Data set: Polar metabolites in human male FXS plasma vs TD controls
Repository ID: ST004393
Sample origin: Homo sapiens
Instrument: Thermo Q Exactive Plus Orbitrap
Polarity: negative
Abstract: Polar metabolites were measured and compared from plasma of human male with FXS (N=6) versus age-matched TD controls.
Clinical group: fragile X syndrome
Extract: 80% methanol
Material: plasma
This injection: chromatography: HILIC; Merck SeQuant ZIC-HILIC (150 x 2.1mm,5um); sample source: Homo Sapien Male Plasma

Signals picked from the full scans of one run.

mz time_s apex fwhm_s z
94.979 488 3.3e7 17 -
195.050 488 9.9e6 17 1
127.050 488 6.9e6 16 -
325.126 488 4.6e6 11 1
313.113 490 1.0e6 11 1
124.006 491 5.7e7 14 1
146.064 491 4.7e6 14 -
79.956 491 1.5e6 13 -
71.013 492 1.6e6 7 -
128.034 494 7.1e6 17 1
106.040 494 6.9e6 6 1
107.035 494 5.3e6 6 1
145.051 494 2.0e6 6 -
121.051 494 1.1e6 6 -
118.040 494 9.7e5 6 -
91.029 494 9.5e5 4 -
157.051 494 9.5e5 6 -
319.027 495 1.4e6 14 -
76.969 497 7.9e6 6 -
131.045 497 2.8e6 10 1
466.124 497 2.6e6 7 1
215.067 499 4.2e7 7 1
132.029 499 1.4e6 16 -
125.023 499 1.4e6 35 -
389.033 499 1.0e6 4 1
341.109 499 9.4e5 13 -
315.042 500 1.9e6 7 1
290.100 500 1.5e6 4 -
311.169 500 1.2e6 7 1
325.185 500 1.1e6 8 1
90.970 502 1.1e6 7 -
94.979 504 2.7e7 25 -
164.011 504 2.3e7 4 -
134.046 507 5.9e6 10 -
107.035 508 7.2e6 6 -
145.051 508 2.9e6 6 -
132.056 508 2.6e6 6 -
83.024 508 1.5e6 6 -
121.051 508 1.3e6 4 -
118.040 508 1.2e6 6 -
91.029 508 1.2e6 6 -
120.056 508 9.4e5 4 -
291.070 509 2.1e6 18 -
73.231 509 1.9e6 6 -
291.097 510 1.6e6 18 -
351.013 510 1.4e6 20 -
329.030 511 2.7e8 17 -
721.070 511 4.6e6 13 1
165.013 511 2.6e6 13 2
90.970 511 2.5e6 25 -
291.067 511 2.4e6 19 -
824.089 511 1.9e6 10 2
384.988 511 1.0e6 15 -
200.995 511 9.8e5 10 -
284.033 511 2.7e6 13 1
164.011 512 1.6e8 7 2
494.050 512 9.5e6 10 2
333.023 512 5.6e6 17 1
156.022 512 5.3e6 10 1
166.007 512 3.8e6 13 2
697.016 512 3.1e6 9 -
989.108 512 2.5e6 11 1
663.061 512 2.5e6 10 1
164.509 512 1.3e6 11 -
165.009 512 1.1e6 13 -
291.084 512 2.9e8 20 1
659.069 512 6.5e7 11 1
330.034 512 2.9e7 17 1
313.053 512 1.6e7 16 1
643.091 512 7.4e6 11 1
659.570 512 3.9e6 8 1
273.073 512 1.9e6 18 -
329.051 512 1.9e6 16 -
331.026 512 1.8e6 17 -
247.094 512 1.7e6 17 1
651.080 512 1.5e6 8 2
329.023 514 3.4e6 7 -
109.039 514 1.9e6 6 -
486.061 515 1.2e6 10 -
89.023 516 2.6e6 14 -
146.045 516 1.9e6 6 -
104.034 516 1.1e6 13 -
96.976 516 9.5e5 16 -
145.037 518 1.0e6 20 -
128.034 519 2.1e6 17 -
74.023 521 3.0e6 13 -
145.051 522 9.2e5 6 -
89.023 524 2.5e6 6 -
95.979 524 1.5e6 7 -
174.040 524 9.3e5 16 -
131.081 528 1.0e6 9 -
352.997 528 1.3e6 13 1
133.013 529 1.3e6 28 -
166.021 529 9.3e5 13 2
134.046 531 6.2e6 14 -
161.045 531 3.2e6 7 -
128.034 531 1.7e6 7 -
95.979 531 1.4e6 6 -
315.042 532 4.4e7 14 1
109.039 532 9.8e5 9 -
